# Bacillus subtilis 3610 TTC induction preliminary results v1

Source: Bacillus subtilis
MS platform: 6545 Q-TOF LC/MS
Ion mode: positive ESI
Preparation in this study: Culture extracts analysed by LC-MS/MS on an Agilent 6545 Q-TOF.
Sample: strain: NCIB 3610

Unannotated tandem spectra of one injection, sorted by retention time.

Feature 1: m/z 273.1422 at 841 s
65.0387 1
77.0392 1
92.0497 14
92.0761 1
93.0577 4
167.0859 5
170.0960 1
180.0813 6
181.0852 1
182.0964 3
195.0921 28
195.1190 3
195.1297 2
196.0961 1
256.1134 2
258.1159 1
271.1220 1
273.1396 100

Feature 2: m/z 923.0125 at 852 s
50.9149 4
130.9539 7
139.1771 5
195.0875 6
205.9950 3
247.2009 6
273.1381 14
273.1492 9
273.1654 3
318.1849 5
437.6849 3
439.7782 4
453.2666 5
522.5249 4
539.1091 3
544.2257 3
658.7352 3
790.9846 3
852.5039 3
856.6146 3
877.5613 7
923.0126 100

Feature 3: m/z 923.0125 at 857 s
139.0000 11
149.0227 12
251.1391 9
273.1377 20
312.2898 11
335.2910 21
338.3424 11
405.2454 11
632.6433 12
641.5275 11
644.3142 12
647.5714 10
664.6209 9
670.8219 11
720.0280 12
758.9275 12
771.7167 10
811.8310 11
819.4475 10
836.4988 10
895.6730 11
923.0159 100

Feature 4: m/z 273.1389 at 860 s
95.0857 41
101.9591 34
108.0811 32
124.9259 36
141.1130 78
195.0931 57
197.0641 33
256.1108 29
265.2148 38
273.1402 100

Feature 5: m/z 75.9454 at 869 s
50.6187 100
50.6248 34
56.1035 57
56.5696 37
56.5758 34
58.4301 40
60.4952 35
63.8100 48
63.8210 34
68.8982 49
70.4950 53
72.0738 36

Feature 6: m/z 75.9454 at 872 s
50.0643 13
50.3104 28
50.4374 80
50.4423 32
57.6994 24
62.4109 31
69.0694 100
69.0792 36
74.3779 19

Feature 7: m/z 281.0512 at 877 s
73.0029 71
78.9412 25
130.0874 56
139.0604 34
151.0266 100
151.0414 21
154.1413 28
161.9497 31
170.1430 44
170.1557 18
178.8681 22
198.1288 20
207.0370 39
207.0461 18
217.1438 31
266.9945 95
267.0117 28
267.0263 25

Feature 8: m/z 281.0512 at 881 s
56.9322 5
73.0479 3
81.0693 4
93.0632 3
110.8552 4
207.0274 7
207.0438 3
209.0127 13
225.0438 11
225.0544 3
227.0241 4
265.0182 17
266.9967 5
281.0514 100

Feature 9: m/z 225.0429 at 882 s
88.8942 38
138.1065 40
148.8303 42
148.8534 56
148.9472 58
162.8092 100
162.8176 53

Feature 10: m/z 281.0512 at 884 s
52.8999 12
61.0292 19
73.0468 21
85.0663 48
93.0686 12
109.0259 14
109.0347 11
130.9484 8
159.8624 20
192.1357 7
201.2312 11
202.0352 13
237.0873 11
267.0000 13
268.7265 8
281.0508 100

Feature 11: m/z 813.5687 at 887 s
64.9919 5
119.1605 11
121.0286 23
160.1777 8
166.9411 6
177.7859 7
177.8158 6
208.1411 10
320.7405 7
354.4075 17
354.4292 6
387.3015 5
432.1368 6
532.2458 10
532.2588 6
535.2648 19
553.5309 18
553.5576 7
616.4464 5
688.2756 6
795.7245 14
813.5633 100

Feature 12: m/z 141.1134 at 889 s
76.8849 30
96.5733 33
141.1156 100

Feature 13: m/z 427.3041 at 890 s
62.9469 23
68.0689 25
76.9049 34
118.1427 29
124.1175 34
137.9716 25
141.8623 16
157.8264 19
159.0165 21
163.1130 17
213.1152 33
237.1493 38
259.9581 15
259.9807 18
280.2407 36
301.1060 32
375.3741 33
390.7097 17
427.3033 100

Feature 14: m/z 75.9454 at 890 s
52.2993 58
52.3036 64
56.7004 42
61.0186 34
61.0233 22
64.2646 23
67.8634 31
71.0356 33
71.4942 100
71.5015 40
72.4682 36

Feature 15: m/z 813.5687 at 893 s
61.0864 12
61.0905 7
91.0950 6
121.0262 25
127.8961 10
164.8126 5
177.8242 6
196.0093 4
197.0834 6
239.7842 5
260.9570 11
266.1581 5
368.2996 13
424.4509 8
460.3834 7
491.2095 6
502.1780 4
534.8010 7
764.7186 5
764.7448 6
766.9976 22
813.5689 100

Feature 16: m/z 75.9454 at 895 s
57.3228 30
57.3277 19
58.2196 15
60.1595 19
60.1653 22
61.3250 59
67.5623 65
67.5673 48
69.7283 62
69.7382 22
72.6493 100
72.6611 73
74.0144 15

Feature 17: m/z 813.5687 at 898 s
82.9504 7
96.9057 7
146.0959 9
156.0720 8
177.0573 16
219.9548 6
226.2498 6
295.8790 6
327.3127 15
328.8707 7
338.2403 10
459.3316 9
465.9373 11
555.1085 7
607.0567 8
661.2592 16
733.5175 6
772.4399 6
773.6075 8
803.5819 30
811.5553 11
813.5666 100

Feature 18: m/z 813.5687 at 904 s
148.8550 13
204.0847 8
204.1008 13
223.0948 22
233.2262 27
233.2364 17
316.6664 13
342.9274 9
344.1891 8
355.2873 11
369.3445 11
405.3263 8
421.1669 14
421.1912 9
439.9860 20
439.9987 9
449.1178 10
529.3977 9
534.2701 17
760.6321 15
795.6368 8
813.5721 100

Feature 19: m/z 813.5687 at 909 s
81.0714 28
81.0807 12
81.0882 6
97.9580 5
196.8484 5
199.8846 9
206.9369 10
209.9583 5
380.0229 6
381.2510 7
405.3664 9
438.8342 7
491.0080 6
551.7295 5
673.6361 6
681.6960 10
695.5323 8
697.6678 8
789.7285 8
813.5655 100

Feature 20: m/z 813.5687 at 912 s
60.0001 7
93.0335 16
93.0486 3
111.0454 8
121.0272 6
121.1355 6
137.1325 11
147.0721 3
156.1478 3
189.1651 12
198.0721 13
200.7913 3
200.8007 3
301.6747 3
322.9171 5
445.2444 12
490.0966 5
626.4113 8
784.3675 20
784.4251 6
796.6343 3
813.5679 100

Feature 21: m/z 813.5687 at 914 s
69.0454 15
118.8695 9
141.1137 25
170.2054 8
177.1086 10
209.8877 7
229.2788 10
253.9756 7
264.2174 11
316.7859 15
517.4243 10
534.5283 16
535.2729 8
625.6642 9
632.5709 12
639.5513 12
661.0934 14
661.1198 9
721.6232 9
733.5620 13
793.6161 9
813.5721 100

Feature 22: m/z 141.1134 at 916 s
58.0652 76
75.9450 81
85.0763 84
121.0498 60
141.1114 100

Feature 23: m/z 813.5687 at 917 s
73.9725 4
98.9923 2
111.1165 7
137.0610 2
203.1775 12
232.8317 5
259.9736 2
304.6988 7
308.9757 4
311.0784 2
349.3303 12
349.3525 3
371.2119 3
535.2693 8
536.5205 5
595.4701 12
595.4843 18
597.4790 7
684.5779 4
739.0600 2
793.1192 3
813.5718 100

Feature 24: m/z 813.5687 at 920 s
69.0698 11
126.0285 3
172.8126 3
197.0818 25
214.9195 3
219.9783 5
225.1873 12
225.2033 5
318.6850 4
460.0210 3
513.4715 5
525.3955 4
534.2719 11
595.4788 5
596.4730 4
671.7141 8
687.3112 3
697.5079 4
701.6013 7
701.6201 4
788.2708 8
813.5690 100

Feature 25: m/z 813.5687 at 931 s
133.8261 4
159.0215 7
197.0809 23
217.1197 7
223.8604 5
223.8741 4
243.2087 19
243.2275 5
468.7580 4
507.2615 4
510.3688 9
521.4478 3
574.5095 3
595.4735 14
606.3511 4
635.3181 4
667.5236 7
673.6322 14
709.8856 17
709.9130 7
803.6127 4
813.5712 100

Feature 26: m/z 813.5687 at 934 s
74.8948 6
115.0549 12
115.0622 6
142.1185 3
291.2210 8
295.1537 4
369.2205 4
436.2969 4
511.1057 6
511.2963 5
534.2562 12
534.2736 3
535.2751 10
547.6311 5
595.4730 8
595.4863 6
666.6430 8
696.9183 16
728.0038 8
737.6099 4
749.6838 6
813.5664 100

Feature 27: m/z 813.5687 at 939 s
141.1139 7
141.1235 4
219.1007 9
229.1976 13
229.2120 5
270.0145 4
270.0261 3
344.7161 3
401.2838 11
427.2841 7
447.2229 8
467.3980 13
475.4547 5
507.2670 3
516.3883 4
536.2759 5
536.2914 3
596.6245 8
725.5724 4
768.5750 3
796.6363 3
813.5652 100

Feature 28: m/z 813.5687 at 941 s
121.0997 23
429.0855 12
457.3059 17
461.7695 8
514.5276 16
516.3774 9
518.4836 8
534.3221 11
535.3784 7
595.4668 34
595.4834 33
595.5145 13
629.5517 8
632.6357 8
646.4987 19
650.6779 9
672.6329 10
675.5284 22
789.7149 10
791.6144 8
798.7410 13
813.5688 100

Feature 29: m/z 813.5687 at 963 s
126.1539 3
163.1504 4
197.0835 9
197.1019 3
241.1962 2
261.2189 5
263.1257 6
266.1718 4
335.2590 8
341.3396 3
403.2267 3
447.2187 8
535.2733 2
593.0259 2
593.4680 4
595.4692 24
595.4940 6
595.5204 3
705.0298 6
753.5949 5
796.6368 3
813.5696 100

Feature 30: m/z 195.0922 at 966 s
92.0492 10
121.0519 4
195.0921 100

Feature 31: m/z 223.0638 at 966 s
81.0699 12
92.0508 15
190.0979 14
195.0906 100
195.1067 19
195.1269 8
195.1401 6
207.0319 21
208.9936 7
209.0130 28
209.0282 9
210.9919 15

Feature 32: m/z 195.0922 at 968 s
92.0488 8
195.0913 100

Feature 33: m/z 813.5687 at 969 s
121.0998 4
123.1169 9
133.1024 9
138.1357 6
197.0833 4
261.2210 9
261.2317 4
305.1768 7
333.2051 5
371.2974 8
487.3348 4
534.2692 7
535.2712 7
591.4368 4
595.4711 43
595.4948 11
595.5197 4
605.5173 4
643.0742 3
785.5809 3
795.6172 3
813.5688 100

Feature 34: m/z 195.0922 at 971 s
92.0506 6
107.0490 2
195.0918 100

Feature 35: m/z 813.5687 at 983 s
81.0689 5
121.1009 5
149.1334 5
193.1618 3
197.0787 7
317.2475 4
330.2762 3
337.2725 5
369.3509 4
381.3164 5
406.3107 3
469.3642 3
522.3823 5
535.2742 3
535.2901 3
593.4516 3
595.4756 64
595.5109 6
597.4882 8
623.5032 4
726.8905 5
813.5714 100

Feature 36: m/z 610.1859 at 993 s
73.0476 9
109.0998 3
149.0448 9
177.0552 19
221.0844 27
221.1028 3
233.1170 7
270.2487 3
281.0513 8
285.0123 7
299.0610 5
344.9770 3
355.0705 100
355.1221 5
371.1034 7
400.9866 3
415.0362 12
418.9936 2
489.0592 3
535.1391 3
577.1293 4
610.1846 31

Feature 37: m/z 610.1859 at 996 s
57.0702 4
73.0465 10
85.1011 3
149.0456 4
149.0555 2
177.0551 14
177.0691 2
221.0850 18
281.0508 13
281.0715 3
355.0702 100
355.1040 10
355.1205 4
355.1421 2
356.0682 3
371.1017 3
400.9903 3
415.0370 6
489.0547 3
577.1256 4
610.1859 27

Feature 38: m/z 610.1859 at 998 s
73.0473 12
149.0443 9
221.0849 24
221.1142 2
281.0512 16
285.0060 3
299.0620 3
355.0702 100
355.1059 9
355.1371 3
355.1556 2
356.0685 3
371.1030 4
400.9841 5
415.0370 6
489.0521 3
520.4353 12
521.4404 5
577.1257 6
578.1307 3
589.5902 2
610.1849 47

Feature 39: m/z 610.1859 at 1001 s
73.0468 8
149.0444 7
221.0847 30
221.1140 2
221.1257 2
281.0515 16
281.0675 2
285.0117 3
355.0707 100
355.1042 10
355.1223 4
356.0692 5
371.1020 4
400.9862 5
415.0372 7
489.0570 4
520.4390 9
521.4401 4
577.1257 7
610.1846 46

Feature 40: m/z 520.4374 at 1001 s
57.0696 14
71.0860 4
85.1027 4
107.0499 3
149.0448 6
149.0595 4
177.0550 100
177.0686 16
177.0803 11
177.0924 5
205.1220 9
221.0846 14
233.1174 18
281.0511 13
281.0618 4
355.0702 51
355.0911 9
371.0979 5
400.9875 5
415.0363 7
489.0536 4
520.4355 4

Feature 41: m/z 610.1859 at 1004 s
73.0471 6
149.0452 5
221.0854 22
221.1123 2
281.0522 14
285.0080 3
355.0703 100
355.1043 10
355.1227 5
356.0705 2
371.1022 5
400.9831 3
415.0380 8
489.0552 5
520.4358 5
521.4418 2
577.1263 7
610.1851 53

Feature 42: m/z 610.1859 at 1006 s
73.0471 7
149.0454 8
221.0847 26
221.1130 2
281.0514 16
281.0679 2
285.0101 4
299.0625 2
355.0707 100
355.1041 10
355.1208 5
356.0706 2
371.1039 4
400.9846 3
415.0380 6
489.0570 6
520.4391 2
577.1286 5
610.1853 51

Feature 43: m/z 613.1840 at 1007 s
73.0471 4
149.0455 7
221.0842 22
221.0992 4
223.0831 8
281.0498 13
283.0487 5
285.0094 4
355.0699 100
355.0851 16
355.1054 9
356.0694 20
357.0681 22
358.0692 17
371.1039 3
415.0359 9
418.0360 5
489.0547 3
577.1269 8
580.1259 6
610.1848 43
613.1852 20

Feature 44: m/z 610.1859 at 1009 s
73.0472 7
149.0443 7
221.0848 29
221.1114 3
281.0516 20
285.0101 3
355.0705 100
355.1065 9
356.0727 2
371.1020 4
400.9879 3
415.0372 8
489.0566 5
577.1280 5
610.1849 52

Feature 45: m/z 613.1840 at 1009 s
73.0467 7
149.0448 6
221.0853 18
221.0964 4
222.0859 5
223.0825 6
281.0509 12
283.0485 4
284.0482 6
285.0083 4
355.0699 100
356.0703 22
356.0935 5
357.0670 23
358.0694 24
415.0349 7
417.0373 4
489.0558 4
610.1854 43
610.2301 5
611.1805 4
613.1830 22

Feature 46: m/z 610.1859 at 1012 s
73.0470 8
149.0453 7
221.0845 26
221.1132 2
281.0512 14
285.0096 4
355.0708 100
355.1046 9
356.0714 3
371.1019 5
400.9843 4
415.0370 7
489.0563 6
577.1262 6
610.1854 48

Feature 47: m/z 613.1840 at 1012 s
73.0469 5
221.0850 27
221.1014 4
222.0839 4
223.0826 7
281.0508 11
282.0532 4
283.0485 4
286.0112 3
355.0705 100
355.1033 9
355.1235 5
356.0712 19
357.0686 27
358.0686 30
371.1028 5
400.9849 4
415.0373 4
577.1252 5
610.1841 41
610.2134 7
613.1854 29

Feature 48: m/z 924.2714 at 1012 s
221.0828 6
222.0869 5
281.0511 16
297.0826 8
341.0135 8
355.0705 36
355.0922 6
356.0714 16
357.0661 21
358.0693 12
371.1016 100
371.1252 9
371.1406 8
429.0898 31
429.1087 5
445.1195 43
503.1068 5
519.1341 5
613.1842 15
651.1487 5
889.2288 9
924.2689 16

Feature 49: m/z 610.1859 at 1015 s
73.0471 9
149.0449 5
221.0849 24
281.0512 14
285.0092 4
299.0620 4
355.0705 100
355.1072 9
356.0709 4
371.1018 5
400.9858 4
415.0368 7
489.0562 4
577.1277 5
610.1857 50

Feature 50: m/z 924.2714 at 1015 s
149.0452 6
221.0846 17
223.0633 8
281.0518 17
285.0105 4
297.0826 6
355.0698 100
355.1043 10
355.1217 5
371.1022 58
400.9828 5
415.0353 4
429.0890 26
429.1078 5
445.1208 33
445.1560 3
489.0573 6
503.1071 6
519.1386 5
577.1292 4
610.1846 35
924.2703 15

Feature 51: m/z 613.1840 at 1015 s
73.0472 52
150.0454 11
221.0855 28
222.0826 21
223.0644 14
223.0831 25
224.0826 17
281.0510 18
284.0469 14
355.0702 84
356.0709 88
357.0683 59
358.0676 79
358.0887 12
371.1018 55
418.0323 11
429.0902 34
445.1200 41
445.1397 11
503.1071 17
580.1270 15
613.1830 100

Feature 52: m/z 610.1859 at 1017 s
73.0470 7
149.0452 7
221.0848 26
221.1137 2
281.0511 16
281.0678 2
285.0097 2
355.0705 100
355.1057 8
356.0712 3
371.1014 5
400.9852 4
415.0380 7
489.0565 4
577.1273 6
610.1853 50

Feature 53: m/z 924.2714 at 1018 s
73.0467 4
149.0452 6
221.0846 17
223.0634 11
281.0516 15
341.0166 5
355.0705 100
355.1219 5
371.1014 79
371.1371 7
371.1535 4
415.0384 5
429.0887 32
445.1205 44
445.1587 4
503.1072 9
519.1382 7
577.1264 5
610.1843 31
610.2242 4
889.2335 9
924.2714 19

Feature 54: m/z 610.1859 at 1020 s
73.0468 9
149.0449 6
221.0849 22
221.1060 2
281.0518 17
285.0096 4
299.0606 2
355.0706 100
355.1080 9
371.1005 5
400.9863 2
415.0352 7
489.0561 5
577.1270 7
610.1853 51

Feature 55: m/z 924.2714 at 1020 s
149.0437 7
221.0846 19
223.0646 9
281.0512 17
285.0071 4
295.1046 4
297.0823 9
355.0708 100
355.1064 9
371.1019 93
371.1379 9
371.1556 4
415.0389 6
429.0892 37
445.1209 51
489.0533 4
503.1082 7
519.1395 12
577.1248 5
610.1857 26
889.2356 7
924.2701 27

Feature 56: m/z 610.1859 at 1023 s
73.0469 5
149.0451 6
221.0845 24
221.1133 2
281.0519 13
285.0093 3
299.0615 3
355.0703 100
355.1050 9
371.1027 5
400.9867 3
415.0379 8
489.0545 5
577.1270 6
610.1853 41

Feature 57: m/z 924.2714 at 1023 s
73.0473 3
149.0453 6
221.0842 15
223.0632 11
281.0514 18
297.0823 12
341.0179 6
355.0703 86
355.1038 9
355.1204 4
371.1018 100
371.1381 9
372.1034 4
429.0893 43
429.1291 5
445.1211 48
503.1086 7
519.1372 13
577.1296 6
610.1832 29
889.2338 6
924.2703 26

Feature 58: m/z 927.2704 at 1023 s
223.0640 10
281.0505 12
297.0836 11
355.0700 52
356.0705 15
357.0668 10
371.1020 100
372.1015 27
373.1006 20
374.0992 11
429.0894 49
430.0880 13
431.0876 13
432.0851 12
445.1213 52
446.1225 14
447.1190 11
448.1175 10
503.1116 12
519.1378 13
924.2692 27
927.2682 17

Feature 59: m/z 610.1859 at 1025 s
73.0467 9
149.0447 7
221.0848 26
221.1133 2
281.0520 16
281.0689 2
285.0113 2
355.0707 100
355.1064 9
356.0677 2
371.1022 7
400.9864 3
415.0364 7
489.0559 5
577.1262 4
610.1849 48

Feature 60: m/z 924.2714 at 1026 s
221.0846 12
223.0645 10
281.0514 17
297.0832 8
355.0701 86
355.0901 12
355.1064 8
356.0730 4
371.1021 100
371.1370 9
371.1546 5
415.0368 5
429.0889 36
429.1277 4
445.1202 46
503.1086 6
519.1376 8
577.1286 4
610.1833 14
651.1456 4
889.2369 9
924.2712 23

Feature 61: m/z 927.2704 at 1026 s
297.0837 7
355.0698 50
355.0896 9
356.0700 7
357.0688 13
371.1020 100
371.1265 17
372.1035 32
373.0991 30
374.0998 11
429.0891 41
430.0885 16
431.0866 10
445.1200 45
446.1193 17
447.1167 15
448.1217 7
503.1054 8
519.1396 10
889.2325 12
924.2715 25
927.2675 23

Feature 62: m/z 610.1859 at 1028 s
73.0472 8
149.0445 7
221.0853 24
221.0981 3
221.1126 2
281.0504 18
285.0079 3
299.0623 2
355.0701 100
355.1058 10
356.0704 3
371.1010 5
400.9834 5
415.0367 5
489.0578 3
577.1273 6
610.1858 52

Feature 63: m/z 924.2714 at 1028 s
73.0471 3
149.0447 3
221.0846 11
223.0636 8
281.0511 12
285.0125 4
297.0829 9
355.0699 80
355.0891 11
355.1060 7
355.1281 3
371.1020 100
371.1398 8
415.0366 3
429.0883 44
445.1200 56
445.1601 5
503.1056 10
519.1386 8
610.1854 14
889.2368 9
924.2690 25
